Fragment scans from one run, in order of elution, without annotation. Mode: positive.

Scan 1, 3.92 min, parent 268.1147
# ProductMz	Relative intensity
81.0688	435
93.0708	500
127.1136	462
139.0778	583
143.0847	435
186.1075	999
189.0480	398
207.1634	407
208.9756	389
216.9064	361
226.1015	389
234.1866	472
239.1470	435
249.1517	416
252.1921	389
259.1309	500
263.0497	426
268.1114	481

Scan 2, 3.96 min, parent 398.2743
# ProductMz	Relative intensity
103.0744	494
113.0619	255
130.0826	227
131.0731	290
147.0991	658
191.1256	184
201.1250	204
202.1130	219
224.9761	200
232.9289	219
234.9113	196
239.0887	188
254.0931	215
258.9870	200
337.9602	239
338.2453	223
341.1912	212
398.2706	999

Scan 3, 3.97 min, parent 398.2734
# ProductMz	Relative intensity
95.0839	107
103.0753	118
104.0749	114
132.9919	112
146.1015	114
147.1010	251
191.1113	153
212.0939	206
228.0578	107
235.1521	135
257.1284	131
303.0595	116
341.2169	206
341.2427	135
342.2239	118
368.1496	116
371.2074	118
398.2738	999

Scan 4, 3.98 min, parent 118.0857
# ProductMz	Relative intensity
97.0284	121
100.0197	113
112.9795	192
118.0843	999

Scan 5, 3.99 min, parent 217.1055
# ProductMz	Relative intensity
86.0585	249
89.8730	207
102.0920	28
120.0623	318
128.9672	184
144.0948	147
153.0915	129
153.1260	272
173.0782	207
177.0857	120
177.9889	143
182.1504	207
194.9482	345
199.1283	138
201.1335	134
217.1022	999

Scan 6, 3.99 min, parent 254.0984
# ProductMz	Relative intensity
87.0424	262
133.0882	315
148.9410	280
157.1121	226
170.9807	214
172.0961	999
173.1084	184
179.1099	226
208.0973	36
211.0067	262
211.9000	196
212.1055	309
219.0580	119
237.1531	357
254.0982	696

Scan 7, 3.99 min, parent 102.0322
# ProductMz	Relative intensity
88.0242	679
97.0272	999

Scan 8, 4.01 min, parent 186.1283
# ProductMz	Relative intensity
113.0259	238
135.9888	279
145.1047	367
146.1063	408
148.0205	449
163.1133	999
169.1193	380
180.0209	353
181.1231	313
183.0798	401
186.1255	720

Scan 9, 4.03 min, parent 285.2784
# ProductMz	Relative intensity
85.1022	866
89.0586	782
107.0828	833
113.0556	682
127.0756	816
176.8583	583
187.1070	999
214.1487	799
219.9534	949
225.0716	733
228.1059	849
228.9353	932
231.0487	749
249.1519	899
253.0296	366
260.1209	816
267.9574	516
285.2808	916

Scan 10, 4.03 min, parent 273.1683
# ProductMz	Relative intensity
85.0435	725
107.0849	684
110.1011	465
125.1112	876
128.9650	643
135.1117	520
149.0575	999
151.1106	835
171.0966	643
189.1127	589
196.0351	383
209.0448	616
237.2175	602
240.9985	534
251.0792	643
254.1281	547
257.2415	876
269.1008	493

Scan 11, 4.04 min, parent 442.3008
# ProductMz	Relative intensity
103.0732	234
131.0732	76
131.1050	65
147.0999	214
193.1926	65
209.1283	96
209.1541	63
223.9814	66
257.0840	63
257.1159	62
307.1327	65
326.2125	72
339.9038	62
384.9955	62
389.1765	72
400.2786	79
425.3299	70
442.2980	999

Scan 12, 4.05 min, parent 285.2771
# ProductMz	Relative intensity
80.9454	524
97.0676	768
194.1636	500
195.0955	560
204.0026	597
204.1389	549
211.1368	195
215.1069	414
215.1798	500
226.0898	366
243.0614	707
249.1520	938
257.0394	280
265.2601	549
267.0828	560
267.1445	134
269.1857	536
285.2763	999

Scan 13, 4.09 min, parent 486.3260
# ProductMz	Relative intensity
89.0588	166
103.0786	142
156.0374	233
173.1135	158
199.1196	209
221.1489	145
242.1105	131
254.0930	129
269.1169	182
285.1123	150
321.2261	187
354.2240	129
373.2054	139
374.7855	150
406.9438	142
414.8864	139
484.2788	134
486.3259	999

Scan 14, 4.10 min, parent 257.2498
# ProductMz	Relative intensity
101.0582	488
135.1162	368
146.1039	338
173.1527	218
174.1010	330
181.1589	556
212.0446	443
212.1952	406
237.9281	165
239.1287	518
239.1438	406
239.1507	488
239.2270	293
243.8583	323
257.2510	999

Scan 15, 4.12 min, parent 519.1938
# ProductMz	Relative intensity
123.0452	91
166.0902	94
219.9003	80
254.0900	67
263.1660	63
265.1530	54
284.9547	103
371.1806	71
418.7422	66
455.9124	71
469.2391	60
475.1993	67
499.1031	66
499.3963	70
501.2149	59
503.3401	67
516.3121	56
519.1959	999

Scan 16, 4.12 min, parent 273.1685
# ProductMz	Relative intensity
107.0869	547
125.0934	535
135.0747	500
155.0780	820
189.1137	607
204.0990	595
211.1367	619
212.1942	999
217.1057	476
217.1435	571
218.1439	488
230.1340	595
232.9229	702
241.1033	595
255.2099	440
256.1953	452
257.1540	583
257.2113	797

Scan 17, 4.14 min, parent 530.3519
# ProductMz	Relative intensity
103.0745	318
147.1018	337
187.1124	230
198.8451	272
207.7877	260
257.1890	195
267.1183	191
284.9279	176
290.1122	176
316.0489	210
355.0927	180
364.9069	222
369.1878	222
465.2685	245
488.8174	203
498.3749	195
520.5124	214
530.3557	999

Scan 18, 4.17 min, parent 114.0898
# ProductMz	Relative intensity
90.3296	139
98.7058	62
103.5069	191
114.0907	999

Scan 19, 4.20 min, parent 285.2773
# ProductMz	Relative intensity
89.0587	357
93.0689	337
93.8645	351
111.0395	377
117.0878	344
168.9201	337
169.0907	417
181.1080	417
183.0689	271
193.0568	344
225.1040	331
227.1098	291
244.1034	331
249.2645	410
259.0731	265
269.1297	199
272.1778	311
285.2780	999

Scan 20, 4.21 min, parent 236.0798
# ProductMz	Relative intensity
111.0806	118
137.0340	116
140.9479	93
141.0211	138
145.0198	152
146.0414	113
155.0690	412
156.0772	120
157.0149	116
163.0257	279
177.0422	116
181.0386	145
181.0680	116
192.0914	156
199.9426	106
205.0600	136
214.0822	217
236.0794	999

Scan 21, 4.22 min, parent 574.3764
# ProductMz	Relative intensity
89.0626	237
169.0805	184
170.0798	184
175.0940	207
180.0743	161
192.1162	295
259.0734	203
285.1728	161
291.1899	203
348.8123	184
406.8476	176
441.2604	180
456.1840	207
457.9435	287
461.3361	168
495.9768	161
554.7422	203
574.3762	999

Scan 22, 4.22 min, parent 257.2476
# ProductMz	Relative intensity
105.0314	703
125.0956	999
133.0835	843
135.1140	749
154.1263	765
155.9704	921
163.0883	796
164.0749	718
213.1461	624
213.9420	937
216.0174	562
221.1194	359
239.1304	843
239.1416	484
239.1486	937

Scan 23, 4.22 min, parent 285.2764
# ProductMz	Relative intensity
89.0607	247
90.0672	277
93.0690	302
109.1021	272
111.1171	277
114.0894	223
124.0350	163
180.9209	223
187.1694	228
201.1926	232
247.2319	277
264.0761	148
285.2763	999

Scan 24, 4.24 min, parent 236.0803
# ProductMz	Relative intensity
112.9858	259
121.1035	212
127.1114	240
145.0414	207
146.0174	231
149.1278	193
150.0566	311
160.0712	391
176.9190	170
201.1532	198
214.0830	311
218.1145	226
225.0894	344
229.0736	193
236.0780	999

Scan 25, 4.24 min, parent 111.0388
# ProductMz	Relative intensity
79.0252	554
88.0263	781
97.0277	663
99.0110	999
99.9620	396
106.0301	801
111.0396	485

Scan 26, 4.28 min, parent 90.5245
# ProductMz	Relative intensity
79.0174	505
88.0220	999
90.5243	749

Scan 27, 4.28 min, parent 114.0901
# ProductMz	Relative intensity
86.0584	134
102.5062	170
111.5093	120
114.0901	999

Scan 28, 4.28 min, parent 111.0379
# ProductMz	Relative intensity
79.0164	573
87.0034	467
88.0217	999
97.0301	606
99.0102	500
100.0335	524
101.0002	344
107.0910	491
111.0396	516

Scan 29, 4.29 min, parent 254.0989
# ProductMz	Relative intensity
105.0314	366
133.0881	366
136.9293	374
137.1294	351
149.1277	488
151.0982	458
169.0003	404
170.0797	320
172.0961	359
195.0004	442
196.0933	557
197.0075	175
212.0850	389
216.9386	275
235.1621	359
237.1460	336
246.1109	397
254.1006	999

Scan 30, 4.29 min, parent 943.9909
# ProductMz	Relative intensity
129.0507	357
210.0806	233
261.1026	285
386.8343	233
447.2141	326
460.1453	269
462.0620	264
479.1476	228
511.1705	254
559.1707	264
612.0954	285
621.0101	233
700.6968	280
746.0963	300
788.1697	248
829.0371	228
908.4282	233
943.9846	999

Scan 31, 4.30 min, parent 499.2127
# ProductMz	Relative intensity
127.0733	76
129.0936	89
173.0847	99
181.0920	79
198.8927	95
227.1340	136
291.0982	78
297.1497	81
320.2115	70
321.1691	75
321.9355	89
326.8659	67
359.2365	119
428.2576	104
435.0891	70
445.2321	93
497.3324	72
499.2128	999

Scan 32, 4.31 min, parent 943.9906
# ProductMz	Relative intensity
137.0526	143
176.0870	149
301.1347	131
345.9185	131
376.9708	152
402.1975	182
463.9999	179
485.0403	155
586.2724	131
643.4932	194
698.1996	179
740.0110	149
761.2574	140
771.6040	140
817.9702	155
892.9821	167
928.2905	134
944.0041	999

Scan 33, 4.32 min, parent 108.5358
# ProductMz	Relative intensity
87.0034	356
89.9484	405
89.9622	566
92.9118	349
96.0069	999
98.0099	887

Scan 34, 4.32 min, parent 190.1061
# ProductMz	Relative intensity
125.0911	302
127.0374	193
129.0530	380
129.0710	208
130.0855	999
131.0912	203
132.0238	219
137.0317	182
147.9503	83
149.9543	239
167.9452	250
172.9697	239
190.1037	630

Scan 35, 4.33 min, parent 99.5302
# ProductMz	Relative intensity
79.0174	861
80.9919	296
88.0218	999
90.9600	358
97.0274	868

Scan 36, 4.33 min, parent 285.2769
# ProductMz	Relative intensity
93.0633	272
103.0706	454
124.0329	370
143.1396	321
158.1205	321
167.1552	335
187.1043	321
192.9080	280
207.1407	307
226.1107	280
227.0592	356
229.8627	363
259.1375	468
263.0757	293
263.1241	398
267.0145	286
268.0973	475
285.2787	999

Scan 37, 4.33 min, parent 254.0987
# ProductMz	Relative intensity
90.9448	335
134.8807	283
153.9808	283
165.0925	266
172.0998	329
175.0941	185
185.0812	208
186.1077	399
213.2275	92
214.0090	179
227.1281	156
231.2361	375
235.1705	329
237.1838	329
239.1516	341
244.1224	312
254.0977	999

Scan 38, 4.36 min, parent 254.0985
# ProductMz	Relative intensity
83.0443	185
85.1040	308
87.0424	677
149.1376	208
157.0948	156
172.0963	365
194.0860	260
194.9261	312
196.0824	218
208.1175	223
214.0178	251
227.1222	189
234.9633	232
254.0994	999

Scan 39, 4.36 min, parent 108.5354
# ProductMz	Relative intensity
87.0018	787
88.0021	649
96.0070	687
98.0139	999

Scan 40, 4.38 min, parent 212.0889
# ProductMz	Relative intensity
97.9922	603
116.0085	593
117.0838	366
125.0956	722
130.0849	662
130.1552	119
133.0859	445
147.0764	593
154.9171	59
169.0418	168
170.9807	129
175.0940	425
192.9742	603
195.1232	999
195.1731	475
196.1269	702
200.1255	781
212.0856	504

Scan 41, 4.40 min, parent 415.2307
# ProductMz	Relative intensity
93.0786	209
97.0989	176
108.0540	169
122.0330	196
125.0937	226
171.1029	378
181.9842	179
189.1133	186
202.0283	239
220.1009	183
263.1016	209
318.9715	176
324.1870	173
357.0436	183
358.8828	176
382.2310	183
397.2126	518
415.2347	999

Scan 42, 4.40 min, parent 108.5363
# ProductMz	Relative intensity
89.5097	866
90.9448	272
96.0187	384
98.5114	999
99.2914	133
99.5094	419

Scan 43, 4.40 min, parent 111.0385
# ProductMz	Relative intensity
76.9781	434
87.0023	999
88.0206	478
97.0284	442
99.0084	145
99.0994	109
100.0118	478
102.0359	319
109.0357	384

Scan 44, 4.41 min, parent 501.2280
# ProductMz	Relative intensity
247.1353	66
276.0621	41
287.0966	45
298.8866	51
313.1965	52
319.0497	48
331.0198	59
337.8983	47
355.0518	45
386.2798	64
390.8882	44
431.2376	101
465.0973	55
467.2692	66
498.3354	46
499.0057	45
499.2455	52
501.2299	999

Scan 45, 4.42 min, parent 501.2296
# ProductMz	Relative intensity
127.0869	41
140.0691	37
235.0913	37
249.0862	38
255.0481	37
312.1771	45
352.8415	37
363.3216	59
414.1786	42
423.1680	36
425.2111	46
426.2201	35
441.3026	37
446.2946	35
463.0290	39
487.2983	43
499.2773	37
501.2323	999

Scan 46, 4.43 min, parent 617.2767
# ProductMz	Relative intensity
89.0608	198
125.0601	201
192.1027	168
278.0773	171
309.1707	164
317.1635	168
323.7290	184
330.1126	188
339.8782	174
343.1957	168
373.7322	218
536.1674	174
551.8156	171
570.2827	188
593.4768	211
598.0233	201
614.3461	255
617.2736	999

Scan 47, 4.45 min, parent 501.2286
# ProductMz	Relative intensity
130.0827	83
148.0956	117
165.1258	184
167.1064	121
209.1513	91
229.0377	103
229.0858	136
306.9969	115
318.2371	101
348.9797	136
362.9314	95
391.1163	89
446.0762	89
455.3908	93
457.1403	119
462.2336	103
469.3084	148
501.2312	999

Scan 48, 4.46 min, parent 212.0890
# ProductMz	Relative intensity
82.0239	336
126.9525	336
130.0827	390
138.9795	219
152.1535	164
167.1013	437
172.9568	382
175.1152	445
187.9837	468
192.9992	281
193.1180	414
194.1553	484
195.1233	328
212.0863	999

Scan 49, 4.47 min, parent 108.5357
# ProductMz	Relative intensity
77.9984	508
87.0035	999
88.0216	467
96.0100	508
97.0275	688
98.0165	606
106.0322	532

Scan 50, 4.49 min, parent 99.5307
# ProductMz	Relative intensity
83.0480	194
88.0226	999
90.1013	80
97.0273	686
98.0277	360

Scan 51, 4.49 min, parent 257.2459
# ProductMz	Relative intensity
123.1158	753
153.9093	78
199.0163	467
203.9629	960
218.0325	999
239.1474	208
255.2354	519

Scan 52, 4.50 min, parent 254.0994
# ProductMz	Relative intensity
87.0424	369
97.0989	303
97.9903	297
166.0544	194
172.0945	999
174.9889	291
175.1415	260
175.8077	170
186.1132	279
212.9548	285
213.0061	327
214.0062	327
215.0865	254
230.9008	109
236.1685	224
254.0979	527

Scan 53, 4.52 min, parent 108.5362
# ProductMz	Relative intensity
87.0016	779
91.0283	999
96.0089	118
98.0080	970

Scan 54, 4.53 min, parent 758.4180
# ProductMz	Relative intensity
124.0794	471
173.0772	592
186.1159	356
217.1054	325
261.1301	585
262.1288	331
371.1923	414
402.9159	325
434.1862	369
441.2065	516
477.2260	700
508.2629	331
547.2765	369
577.1632	325
681.2642	388
741.3861	350
756.2916	751
758.4191	999

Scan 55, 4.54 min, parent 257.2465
# ProductMz	Relative intensity
85.1059	392
95.0839	522
117.0493	384
123.1180	315
135.1001	438
174.1011	400
181.1537	446
193.9946	476
197.9939	400
214.0876	377
221.1550	592
230.1008	338
240.1474	338
241.1034	415
247.1039	522
249.8710	484
254.1059	476
257.2444	999

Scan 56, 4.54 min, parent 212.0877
# ProductMz	Relative intensity
130.0838	298
133.9634	304
149.0551	94
159.1144	309
163.1291	55
169.9451	144
175.0520	497
175.1493	182
193.9254	110
193.9946	237
194.0915	232
195.1239	254
202.0989	315
212.0896	999

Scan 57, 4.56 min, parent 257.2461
# ProductMz	Relative intensity
95.0840	514
101.0942	534
103.0847	427
110.0948	504
114.1064	592
117.0902	553
129.0576	446
138.9115	514
162.0113	437
163.1443	369
198.0135	543
213.1520	776
223.0627	427
234.0682	495
238.9014	495
239.0858	427
239.1513	999
243.2070	466

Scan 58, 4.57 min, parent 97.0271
# ProductMz	Relative intensity
97.0064	999
97.0597	455

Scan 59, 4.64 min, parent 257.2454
# ProductMz	Relative intensity
85.1040	464
89.0588	535
91.0566	606
103.0766	503
135.1162	283
139.1118	401
188.1716	543
195.1369	291
197.0522	283
217.0324	527
223.0569	268
223.1667	472
239.1440	330
241.0816	165
241.1804	354
254.9938	378
257.2444	999

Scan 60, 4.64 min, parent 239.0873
# ProductMz	Relative intensity
111.1171	588
112.0116	323
117.0449	705
171.1054	749
181.1188	617
214.0002	999

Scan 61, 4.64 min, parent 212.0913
# ProductMz	Relative intensity
105.0640	386
126.9657	411
133.0904	319
139.1106	386
150.0079	302
151.9719	462
154.0152	411
170.9676	386
187.9344	378
189.1136	344
190.9799	336
193.9391	235
195.1220	546
199.0609	277
212.0940	999

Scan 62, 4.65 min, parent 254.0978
# ProductMz	Relative intensity
87.0423	455
135.9494	219
140.0689	479
153.0963	528
154.1188	471
167.1627	309
170.9987	300
172.0939	999
175.0439	487
186.1075	430
195.1387	317
213.0038	455
213.9216	227
235.1215	252
238.2257	422
239.1440	357
241.9373	528
254.0965	455

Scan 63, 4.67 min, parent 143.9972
# ProductMz	Relative intensity
84.9591	487
85.0764	339
86.0584	513
103.9544	495
121.9735	625
125.9820	330
143.9969	999

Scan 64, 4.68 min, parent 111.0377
# ProductMz	Relative intensity
87.0043	776
88.0212	973
97.0305	933
99.0100	999
100.0296	999
105.0131	736
106.0157	749
106.0321	736

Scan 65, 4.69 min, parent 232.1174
# ProductMz	Relative intensity
111.1171	416
131.9804	513
148.9458	389
151.9400	451
158.0829	486
172.1028	999
172.1236	133
173.0978	292
183.9173	778
188.0735	433
190.0908	283
213.9246	292
215.1673	477
216.0524	256
217.1056	327
217.1407	424

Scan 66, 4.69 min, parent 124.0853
# ProductMz	Relative intensity
81.0187	547
91.0284	522
97.0283	191
100.0322	535
101.0242	388
108.0394	356
112.0158	293
124.0845	999

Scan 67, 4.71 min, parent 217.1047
# ProductMz	Relative intensity
80.9489	424
121.1297	31
141.0115	199
155.0753	73
157.0497	209
158.9713	225
171.1911	293
199.0215	256
209.0877	371
217.1041	999

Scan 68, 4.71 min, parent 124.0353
# ProductMz	Relative intensity
82.0238	418
88.0206	999
91.0319	534
93.0210	511
103.0543	465
106.9881	418
124.0370	372

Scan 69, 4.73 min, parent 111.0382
# ProductMz	Relative intensity
86.8865	357
88.0249	999
96.0069	428
97.0272	467
99.0112	350
99.0636	136
99.1150	162
106.0361	435
111.0374	331

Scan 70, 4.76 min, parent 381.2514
# ProductMz	Relative intensity
140.0736	672
209.0503	409
212.9892	363
222.9647	354
242.9928	472
253.9630	363
255.0572	400
268.1165	436
274.0209	481
288.1986	590
341.2386	372
345.1461	436
346.0071	390
348.1367	463
359.2514	545
363.3020	418
379.3016	445
381.2508	999

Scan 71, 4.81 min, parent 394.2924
# ProductMz	Relative intensity
105.0669	533
113.0935	475
123.0407	416
127.1158	308
175.1702	466
234.0345	466
311.1799	325
316.9753	441
329.8377	458
331.2075	425
337.0944	341
339.9107	316
347.1989	350
354.9925	408
357.1671	391
373.2168	341
377.1560	308
394.2965	999

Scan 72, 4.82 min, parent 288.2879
# ProductMz	Relative intensity
90.9769	112
102.0739	125
107.0866	125
170.0512	100
200.1281	133
225.1071	133
229.1938	229
239.8977	125
241.2359	104
242.2373	123
245.0331	114
246.9287	94
251.2017	106
260.0853	96
270.1123	119
279.8300	102
286.2917	92
288.2892	999

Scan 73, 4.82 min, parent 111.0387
# ProductMz	Relative intensity
74.9767	274
84.0436	202
87.0036	285
88.0214	464
97.0283	999
99.0161	95
100.0101	313
100.0324	305
102.0317	270
106.0484	95
111.0395	190

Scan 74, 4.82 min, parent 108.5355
# ProductMz	Relative intensity
87.0048	622
88.0243	612
90.9466	275
97.0263	581
97.9961	999

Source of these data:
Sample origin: Homo sapiens
Instrument: maXis
Study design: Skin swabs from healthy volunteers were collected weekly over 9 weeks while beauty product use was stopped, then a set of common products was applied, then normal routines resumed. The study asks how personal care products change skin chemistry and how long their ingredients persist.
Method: C18 positive ESI, maXis Q-TOF
Time: week 0
Clinical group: healthy
Treatment: personal products before study
Material: skin swab, Face
Project: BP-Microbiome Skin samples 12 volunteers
